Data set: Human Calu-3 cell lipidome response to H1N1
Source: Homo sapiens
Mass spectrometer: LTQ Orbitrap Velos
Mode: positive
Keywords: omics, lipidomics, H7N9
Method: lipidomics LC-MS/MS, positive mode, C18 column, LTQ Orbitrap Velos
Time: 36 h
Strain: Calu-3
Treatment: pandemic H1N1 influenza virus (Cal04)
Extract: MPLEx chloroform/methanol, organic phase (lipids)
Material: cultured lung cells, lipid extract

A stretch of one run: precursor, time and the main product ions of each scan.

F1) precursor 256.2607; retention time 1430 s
strong (>30%): 198.1436 238.1619 239.1340
medium (5-30%): 60.0551 111.0454 116.0656 149.1847 160.0512 163.1386 168.0110 172.1209 196.0893 215.0670 220.1586

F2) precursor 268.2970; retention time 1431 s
strong (>30%): 250.1892 251.2351
medium (5-30%): 71.0111 155.1358 156.0560 184.1816 205.2179 208.1771 210.1215 212.0818 221.2242 226.0008 232.1848 240.2157

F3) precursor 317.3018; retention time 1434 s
strong (>30%): 93.0593 299.2523
medium (5-30%): 75.0996 213.2014 215.1971 239.1302 253.2310 257.0333 261.1469 271.1387 286.3101 289.2614 300.3084 317.2998

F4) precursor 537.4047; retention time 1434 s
strong (>30%): 117.0687 149.0429 184.0711 193.0986 281.0478 282.0483 299.0584 300.0585 416.0317
medium (5-30%): 207.0289 221.0812 344.9727 345.9728 415.0308

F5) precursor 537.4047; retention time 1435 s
strong (>30%): 504.1984 520.2209
medium (5-30%): 184.0771 281.0420 282.0609 375.2063 399.2330 417.2014 435.3401 477.2742 479.2948 519.4164 528.9750
weak (<5%): 461.3593

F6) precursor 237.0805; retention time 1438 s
strong (>30%): 116.9668 195.0338
medium (5-30%): 134.9771 237.0807
weak (<5%): 152.9874

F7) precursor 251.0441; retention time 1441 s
strong (>30%): 175.0802 233.1179
medium (5-30%): 117.0211 123.0569 163.0962 193.1177 195.1788 215.0757
weak (<5%): 168.9400 179.1725 181.1163 187.0726 205.1808 223.1548

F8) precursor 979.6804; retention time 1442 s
strong (>30%): 501.3397 508.3874 537.4121 674.3488 881.6851 894.5681 895.3470 935.6819 943.6854 952.3149 962.0902
medium (5-30%): 626.7015 764.0458 893.4916

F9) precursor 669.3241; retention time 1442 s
strong (>30%): 313.1162 369.1785 557.1992 613.2610
medium (5-30%): 181.0239 245.0908 283.1060 669.3231
weak (<5%): 189.0285 227.0441 297.1216 339.1682 383.1936 501.1366

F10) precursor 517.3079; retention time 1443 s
strong (>30%): 355.2470 517.3065
medium (5-30%): 458.2651 461.1818
weak (<5%): 117.0682 120.9163 152.8764 174.0771 196.1643 254.9664 268.2385 328.7964 421.2135 479.1168

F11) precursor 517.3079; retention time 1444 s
strong (>30%): 341.3373 355.2892 457.2748 458.2448 459.2034 499.3188 500.3098
medium (5-30%): 349.2512 413.1162 461.2560 472.7455 481.3440 482.1632 498.4266

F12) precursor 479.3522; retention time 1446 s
strong (>30%): 104.1059 184.0714 240.0956
medium (5-30%): 95.0841 106.8825 115.9521 123.1174 124.9986 162.0043 181.0236 261.9413 414.3469 439.0027 461.3146

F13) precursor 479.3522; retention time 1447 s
strong (>30%): 419.2064 461.4119 479.3494
medium (5-30%): 181.0405 240.2122 293.1809 341.1790 399.0963 423.2104 429.2724 443.1956 451.3855 462.4219 463.3630

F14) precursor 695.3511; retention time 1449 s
strong (>30%): 610.3593 635.4007 676.6055
medium (5-30%): 517.8445 546.5099 553.3358 622.1217 633.3574 636.3332 637.9164 639.3588 650.7234 677.6071 678.4963

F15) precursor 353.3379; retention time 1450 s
strong (>30%): 95.0846 97.1002 109.1001 111.1157 123.1155 137.1310 151.1464
medium (5-30%): 121.0999 125.1310 127.1104 135.1153 149.1308 177.1617 191.1772

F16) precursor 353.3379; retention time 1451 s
strong (>30%): 123.1297 137.0492 151.0783 165.1199 191.1661 193.1430 309.2779 317.3709 335.2455
medium (5-30%): 125.0786 179.2042 207.1799 233.1761 275.2128

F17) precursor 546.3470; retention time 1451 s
strong (>30%): 104.1060 487.2733
medium (5-30%): 146.9801 341.3011 546.3459

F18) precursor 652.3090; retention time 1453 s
strong (>30%): 184.0710 635.2817
medium (5-30%): 133.0844 157.0844 185.0746 511.3905
weak (<5%): 177.1095 301.2054 309.2813 333.2232 340.8101 341.0430 579.2144 582.2155

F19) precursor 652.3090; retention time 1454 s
strong (>30%): 635.2979
medium (5-30%): 634.3517
weak (<5%): 184.0018 463.2652 472.4019 491.3872 506.3784 511.3180 536.5872 548.7684 567.1189 596.2910 617.4206 643.3544

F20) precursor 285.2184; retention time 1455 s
strong (>30%): 123.1650 197.0698 225.0457 243.1814 267.2208
medium (5-30%): 147.0856 155.1261 186.9890 189.0739 199.1286 203.1505 211.0900 229.2402 253.2273

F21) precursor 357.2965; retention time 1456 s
strong (>30%): 357.2962
medium (5-30%): 95.0845 101.0586 115.0377 267.9645 296.2913 316.8543
weak (<5%): 109.1000 123.1155 167.0838 239.2334 255.1346 301.1190 326.8500

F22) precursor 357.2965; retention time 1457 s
strong (>30%): 115.0084 132.9856 245.1672 296.3373 339.3013
medium (5-30%): 113.1362 199.1401 227.0724 235.1750 297.1877 301.0674 309.3602 313.2198 340.0817

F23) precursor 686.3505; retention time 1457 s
strong (>30%): 133.0844
medium (5-30%): 97.1001 104.1055 117.0896 177.1100 184.0710 221.0808 225.0412 341.0152 343.0124 359.0213 360.0232 361.0215 487.2740

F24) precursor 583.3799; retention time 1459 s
strong (>30%): 219.1716
medium (5-30%): 394.0853 395.0869 471.1171 526.1770 527.1794
weak (<5%): 163.1100 337.0195 338.0231 339.0244 393.0817 470.1130

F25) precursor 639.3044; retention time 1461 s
strong (>30%): 527.1791 583.2411
medium (5-30%): 394.0851 395.0866 526.1765 582.2385 639.3036
weak (<5%): 184.0711 337.0197 338.0231 339.0250 393.0815 471.1182 525.1730

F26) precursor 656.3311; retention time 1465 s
strong (>30%): 400.1765 597.3663 638.5396 639.3923
medium (5-30%): 356.3215 468.5643 469.3803 482.5049 483.3908 596.5192 612.3918 620.5949 643.3372 647.4141

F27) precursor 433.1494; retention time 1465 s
strong (>30%): 98.9832 210.9473
medium (5-30%): 208.9505 320.9157 322.9120 377.0879 433.1485
weak (<5%): 212.9440 244.9941

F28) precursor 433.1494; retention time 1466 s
strong (>30%): 320.9002 322.9187 377.1304
medium (5-30%): 208.8846 210.9887 318.9723
weak (<5%): 373.2151 415.3947 416.3482

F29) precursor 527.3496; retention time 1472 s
strong (>30%): 466.2328 509.2801
medium (5-30%): 465.2942 467.3431 469.3490 471.1701 510.4291 518.4557
weak (<5%): 184.1947 328.2534 342.3021 422.2878 483.2043

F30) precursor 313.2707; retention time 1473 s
strong (>30%): 313.2707
medium (5-30%): 95.0846 109.1001 257.2446
weak (<5%): 97.1002 103.0744 111.0429 111.1156 123.1156 137.1310 151.1462 165.1621 221.2236 239.2341

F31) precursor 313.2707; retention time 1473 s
strong (>30%): 239.2787 257.2061 295.2126
medium (5-30%): 83.0385 97.0553 109.1227 111.1231 123.1556 137.1240 205.1374 235.2071 253.2159 281.2516 296.2088

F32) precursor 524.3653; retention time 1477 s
strong (>30%): 104.1060 184.0713
medium (5-30%): 506.3549 524.3643
weak (<5%): 341.3013

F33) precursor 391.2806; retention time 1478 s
strong (>30%): 148.9658 251.0185 279.0936
medium (5-30%): 71.0766 113.1156 133.0812 167.0766 177.1394 195.1580 261.0500 285.3267 373.3164
weak (<5%): 329.3440 374.2764

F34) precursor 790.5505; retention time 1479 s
strong (>30%): 605.6087
medium (5-30%): 369.8303 429.4615 730.6089 747.1567 772.5914 773.6161
weak (<5%): 508.3434 524.5839 589.6133 591.4371 603.6285 606.6076 755.6156

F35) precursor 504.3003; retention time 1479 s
strong (>30%): 461.2586
medium (5-30%): 341.3015 443.2481
weak (<5%): 120.9648 145.9961 164.0066 195.0006 381.2938 504.2988

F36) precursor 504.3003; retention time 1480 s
strong (>30%): 443.2289 461.2406
medium (5-30%): 486.3026
weak (<5%): 461.9081 487.2929

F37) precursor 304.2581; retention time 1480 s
strong (>30%): 304.2578
medium (5-30%): 215.1256
weak (<5%): 91.0533 94.0998 117.8876 148.1429 152.0140 190.1840 212.2353 227.8281 286.2988

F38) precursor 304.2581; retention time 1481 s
strong (>30%): 286.1530 287.2388
medium (5-30%): 82.1102 113.1339 219.1571 242.0981 246.2709 248.2654 258.2250 259.2809 259.9471 262.2820 268.2543 277.2686

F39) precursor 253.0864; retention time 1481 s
strong (>30%): 108.9254 116.9667 168.9820 195.0337
medium (5-30%): 95.0843 109.1000 126.9359 132.9615 150.9541 193.0001 211.0277 229.9205 235.2014 239.9147

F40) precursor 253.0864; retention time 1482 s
strong (>30%): 193.0712 195.0400 211.0651 235.1636
medium (5-30%): 109.1182 151.0645 168.9578 175.0944 177.0073 179.2208 197.1070 207.0883 217.1599 225.2002

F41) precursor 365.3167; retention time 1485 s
strong (>30%): 255.1282 309.2144
medium (5-30%): 161.0925 199.0564 201.0586 203.1211 213.0730 229.0831 241.2125 253.2145 269.1706 283.2001 295.2809 347.2146

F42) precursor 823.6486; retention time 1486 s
strong (>30%): 823.6589
medium (5-30%): 539.4557 689.7021 723.2646 725.5767 728.2517 736.3657 762.4164 763.5901 764.5967 778.9286 789.7114 805.4978 806.6902

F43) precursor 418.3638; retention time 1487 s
strong (>30%): 365.4062 383.3257 400.3029 401.3491
medium (5-30%): 255.1704 271.1933 330.0849 355.2807 358.2476 377.2942 409.7254
weak (<5%): 259.2214 273.2201 299.1958

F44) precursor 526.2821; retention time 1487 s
strong (>30%): 465.2297 526.2819
medium (5-30%): 167.9779 184.0712 470.1157
weak (<5%): 104.1060 185.0748 185.9883 186.0755 469.1127 483.2401

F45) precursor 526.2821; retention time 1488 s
strong (>30%): 465.2334
medium (5-30%): 470.1327 508.2938 509.3837 526.2816
weak (<5%): 167.8923 341.2694 507.4187

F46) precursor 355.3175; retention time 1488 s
strong (>30%): 285.0062 295.1909 313.2007
medium (5-30%): 95.0846 103.0742 109.0999 135.1149 147.1151 149.1304 161.1306 175.1458 243.2070 266.9955 296.1936

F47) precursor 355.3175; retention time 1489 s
strong (>30%): 109.0727 295.2053 337.3549
medium (5-30%): 127.1196 175.1456 189.2228 191.2295 203.1457 243.2309 259.2586 267.0995 296.2364 299.3233 338.3880

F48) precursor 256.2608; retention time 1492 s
strong (>30%): 220.1766 238.1108 239.1528
medium (5-30%): 119.0431 123.1287 130.1092 152.0789 154.0295 198.1922 200.1767 228.2720
weak (<5%): 111.9114 129.1643 180.1189

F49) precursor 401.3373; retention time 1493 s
strong (>30%): 383.3458
medium (5-30%): 273.2578 365.4079
weak (<5%): 127.0719 259.1901 271.1746 301.2424 311.2535 312.3838 341.2292 360.2963

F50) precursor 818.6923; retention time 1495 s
strong (>30%): 633.6692 731.5415 800.5740 801.5378
medium (5-30%): 249.1038 461.9193 463.1272 677.1138 699.5732 758.4371 759.7157 760.3688 762.1198 775.4963

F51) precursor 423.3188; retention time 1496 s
strong (>30%): 405.3093
medium (5-30%): 363.3486 365.0500 367.3067 379.6537 381.2696 382.2099 387.3793 406.3938 414.7794
weak (<5%): 187.2113 251.2218 347.1816 349.1481

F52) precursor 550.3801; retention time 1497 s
strong (>30%): 104.1059 184.0710
medium (5-30%): 532.3694 550.3794
weak (<5%): 258.1067 367.3161

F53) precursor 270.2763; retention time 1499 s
strong (>30%): 252.1884 253.1332
medium (5-30%): 122.1204 135.0956 156.1095 184.7918 188.0640 200.1096 210.0223 211.2353 224.2797 228.1468 234.1655 238.1253

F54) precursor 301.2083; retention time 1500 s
strong (>30%): 255.2534 283.2736 284.2365
medium (5-30%): 134.9609 161.0190 163.1718 170.9971 177.1319 213.1136 240.3003 257.1924 266.2058 271.3281 273.2017

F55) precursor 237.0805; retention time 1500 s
strong (>30%): 116.9667 195.0337
medium (5-30%): 134.9770 237.0811
weak (<5%): 152.9874

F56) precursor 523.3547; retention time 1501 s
strong (>30%): 523.3544
medium (5-30%): 104.1059 108.0433 184.0713 211.0916 223.9915 224.9761 249.9706 266.9974
weak (<5%): 105.1092 185.0748 241.9416 313.2692 463.2025

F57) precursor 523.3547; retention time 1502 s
strong (>30%): 463.2232 505.3686 523.3604
medium (5-30%): 464.3008 506.3049
weak (<5%): 211.0987 267.1057 385.3886 435.3948 465.3253 467.2635 479.4486 487.0934 517.5283

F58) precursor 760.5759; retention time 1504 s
strong (>30%): 184.0084
medium (5-30%): 281.1216 283.0262 504.3755 505.1431 547.3946 575.6611 606.6338 725.5305 742.5275 743.4806
weak (<5%): 506.2781 659.3518 702.7305

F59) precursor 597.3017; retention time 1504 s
strong (>30%): 455.1305
medium (5-30%): 94.9005 159.8125 219.1712 296.0541 308.2171 311.2906 331.1277 383.3370 496.8510 500.7247 525.1483 574.7253
weak (<5%): 349.0338

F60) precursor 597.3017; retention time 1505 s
strong (>30%): 455.1888
medium (5-30%): 219.2231 341.1915 361.1987 477.2155 537.3299 539.2793 551.4861 561.1013 562.8201 565.2830 578.5426 579.5270 580.6039

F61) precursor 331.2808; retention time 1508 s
strong (>30%): 98.9833 313.3258
medium (5-30%): 95.0847 108.0432 133.0987 175.0133 203.1040
weak (<5%): 97.1004 109.1010 123.1152 135.1140 238.0443 250.9158 313.2436

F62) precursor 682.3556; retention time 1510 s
strong (>30%): 581.2357 637.2971
medium (5-30%): 146.9802 184.0712 499.3698 525.1732 623.3602
weak (<5%): 133.0844 393.0818

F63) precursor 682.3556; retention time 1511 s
strong (>30%): 637.3109
medium (5-30%): 622.4813 623.4636 664.6989 665.5884 673.3207
weak (<5%): 507.6989 594.3607 608.5645 621.3227 637.9401 639.5250 647.1952 650.4625

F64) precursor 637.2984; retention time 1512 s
strong (>30%): 184.0711 525.1732 581.2358
medium (5-30%): 337.0193 393.0819 637.2977
weak (<5%): 185.0744 469.1117

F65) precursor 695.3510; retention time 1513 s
strong (>30%): 184.0713 505.3471 506.3461
medium (5-30%): 146.9808 185.0717 211.0911 281.9930 372.3372 437.2111 438.2132 459.4586 469.0877 557.4307 582.5099

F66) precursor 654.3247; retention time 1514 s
strong (>30%): 637.3323
medium (5-30%): 309.2713 398.3395 596.6055 598.5244 619.2123 636.4156 638.1943
weak (<5%): 318.3682 369.2377 480.3299 529.3102 597.5597 645.9605

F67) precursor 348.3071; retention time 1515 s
strong (>30%): 113.0582 136.0602 151.0945 154.1181 215.0291 233.0396 261.0329 305.0236
medium (5-30%): 227.0119 230.0698 259.0190 330.1920 330.2374 339.8213

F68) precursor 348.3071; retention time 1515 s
strong (>30%): 151.0676 152.0558 330.3373 331.3499
medium (5-30%): 117.0890 191.1465 210.1352 222.1568 232.2135 241.2334 242.1835 265.2767 271.0840 274.3186

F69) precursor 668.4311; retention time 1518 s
strong (>30%): 412.1750 608.5007 613.3138 623.5366 632.7103 650.3023 651.2753
medium (5-30%): 441.4316 483.3367 490.1974 570.3943 583.3920 609.5634 659.2728

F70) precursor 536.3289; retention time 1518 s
strong (>30%): 395.3109
medium (5-30%): 149.0431 281.0479 299.0582 415.0321
weak (<5%): 184.0712 221.0813 280.0011 293.2803 298.0110 336.3218 344.9723 359.0239 462.2029

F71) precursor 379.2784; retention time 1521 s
strong (>30%): 319.1709 361.2014
medium (5-30%): 137.1297 209.0301 263.2485 291.2827 320.9932 323.2119 338.2396 362.0897 370.7873
weak (<5%): 275.2213 297.3628 343.3830

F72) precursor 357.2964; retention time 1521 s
strong (>30%): 227.9224 287.0034 316.8546
medium (5-30%): 95.0845 109.0999 115.0378 121.0999 135.1152 149.1306 237.9180 247.2389 265.2501 267.9643 326.8496

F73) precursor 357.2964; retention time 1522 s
strong (>30%): 245.0445 265.1751 283.1381 339.2397
medium (5-30%): 115.0420 133.0066 247.2105 340.0289
weak (<5%): 113.1493 163.1355 227.0894 269.0357 296.3212 297.2279

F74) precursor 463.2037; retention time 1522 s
strong (>30%): 224.9761 463.2049
medium (5-30%): 223.9754 459.1713 461.1873
weak (<5%): 207.9730 208.9812 222.9737

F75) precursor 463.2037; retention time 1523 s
strong (>30%): 403.3268 445.4446 461.1894
medium (5-30%): 301.3045 307.3289 405.4253 415.8281 417.4728 419.2790 427.3291 443.1447 444.2901 446.3607 460.3022

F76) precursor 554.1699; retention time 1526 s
strong (>30%): 133.0845
medium (5-30%): 97.0999 106.0486 117.0686 177.1101 184.0713 327.1987 369.3322 492.2473
weak (<5%): 111.1149 117.0895 185.0748 195.1218 283.1719

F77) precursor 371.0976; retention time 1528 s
strong (>30%): 195.0337
medium (5-30%): 116.9668 268.9465 285.0064 310.9934 355.0656
weak (<5%): 106.0853 118.9824 159.0129 192.8953 266.9952 309.2749 329.0034 353.0410

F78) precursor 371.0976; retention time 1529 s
strong (>30%): 259.1119 355.0458
medium (5-30%): 128.9651 146.9917 241.0779 328.9771 353.1771
weak (<5%): 194.9807 268.2573 309.2828 311.0254 354.1740

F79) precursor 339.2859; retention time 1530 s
strong (>30%): 339.2862
medium (5-30%): 95.0846 97.1002 107.0844 109.1000 111.1158 121.0999 123.1156 135.1154 149.1308 163.1464 247.2392 265.2496
weak (<5%): 93.0690

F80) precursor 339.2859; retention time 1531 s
strong (>30%): 265.2353
medium (5-30%): 247.2223 283.2629 321.2272
weak (<5%): 95.1239 109.0756 121.0470 135.0982 137.0912 149.1342 151.1546 163.1871 199.1834 303.2297

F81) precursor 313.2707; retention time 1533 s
strong (>30%): 313.2703
medium (5-30%): 95.0845 109.1000 257.2443
weak (<5%): 91.0534 97.1001 103.0742 111.1156 123.1155 137.1309 151.1465 221.2231 239.2343 255.8864

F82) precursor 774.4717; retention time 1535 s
strong (>30%): 184.0000 689.4506 756.5155 757.5875 774.4608
medium (5-30%): 221.1689 547.3364 556.1971 589.6281 615.3089 654.8213 676.5576 714.5291 731.4305

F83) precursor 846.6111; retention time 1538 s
strong (>30%): 661.6658
medium (5-30%): 564.3887 639.7715 759.7177 787.5121 828.8140
weak (<5%): 562.3276 605.6418 660.1436 662.3080 679.6279 761.2162 785.3647 802.3710

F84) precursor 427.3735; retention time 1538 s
strong (>30%): 101.0587 111.0429 129.0532
medium (5-30%): 324.3221 371.1156
weak (<5%): 91.0530 95.0851 137.1589 147.0626 164.9194 217.9584 269.2085 315.1117 371.1710

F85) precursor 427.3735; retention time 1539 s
strong (>30%): 269.1475
medium (5-30%): 128.9642 287.2243 409.2332
weak (<5%): 111.0364 371.2553 410.3680

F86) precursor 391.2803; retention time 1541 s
strong (>30%): 148.9711 279.0885
medium (5-30%): 113.1106 166.9654 251.0191 261.1042 373.2162

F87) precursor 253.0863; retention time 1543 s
strong (>30%): 108.9253 116.9666 168.9820 229.9210
medium (5-30%): 95.0848 109.0999 123.1153 126.9355 132.9613 150.9540 193.0003 195.0337 211.0290 239.9164

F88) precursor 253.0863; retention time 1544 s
strong (>30%): 193.0159 195.0153 211.0509 235.1588
medium (5-30%): 111.1215 151.1635 161.2073 169.0822 175.0511 177.1238 197.1407 207.1958 217.1718 221.2206

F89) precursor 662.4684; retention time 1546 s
strong (>30%): 183.9570
medium (5-30%): 644.3663
weak (<5%): 521.4485 564.3708 565.3484 577.3020 599.4006 635.3535 645.3615

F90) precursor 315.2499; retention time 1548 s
strong (>30%): 101.0223 117.0686 187.1095 298.2786
medium (5-30%): 91.0531 111.0424 187.0715 212.9052 257.8847 269.1864 274.9657 297.2947
weak (<5%): 95.0845 249.9233

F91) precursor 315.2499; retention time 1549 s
strong (>30%): 101.0059 199.0800 297.2362 298.3170
medium (5-30%): 117.1067 187.1140 213.1013 217.1252 254.8343 269.2063 287.2882
weak (<5%): 259.1968 273.2162 286.1757
